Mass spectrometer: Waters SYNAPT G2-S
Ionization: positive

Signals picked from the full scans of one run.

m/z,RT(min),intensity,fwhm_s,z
774.5627,12.15,1.4e3,65,-
711.6435,12.15,6.5e2,76,-
766.5218,12.15,5.9e2,48,-
799.5652,12.15,5.7e2,56,-
691.4848,12.15,5.5e2,23,-
717.5187,12.15,5.1e2,45,-
791.5426,12.15,4.9e2,48,-
712.6007,12.15,4.7e2,45,-
133.0753,12.15,3.3e2,25,-
788.6057,12.15,2.9e2,25,-
179.0639,12.23,1.9e3,237,-
673.4985,12.23,6.8e2,25,-
149.0822,12.23,5.1e2,118,-
311.2548,12.23,4.9e2,35,-
303.1062,12.23,3.7e2,33,-
123.0919,12.28,1.3e3,56,-
849.5427,12.28,1.2e3,32,-
689.4730,12.28,9.5e2,23,-
837.6215,12.28,7.6e2,53,-
846.5470,12.28,6.7e2,16,-
227.1261,12.28,4.8e2,40,-
774.5464,12.28,4.8e2,48,-
696.5700,12.28,4.2e2,35,-
798.5884,12.28,3.9e2,28,-
333.1510,12.28,3.9e2,16,-
441.2946,12.28,3.7e2,25,-
729.5570,12.28,3.5e2,63,-
259.1161,12.28,2.7e2,32,-
830.5046,12.36,1.0e3,36,-
755.5277,12.36,6.0e2,65,-
773.5044,12.36,5.5e2,48,-
688.5655,12.36,4.6e2,28,-
135.0921,12.36,4.1e2,28,-
216.1274,12.36,2.9e2,28,-
719.5120,12.36,2.5e2,28,-
365.1350,12.42,9.5e2,53,-
257.1364,12.42,9.5e2,80,-
710.6459,12.42,8.7e2,28,-
777.5061,12.42,8.1e2,36,-
130.0658,12.42,6.5e2,40,-
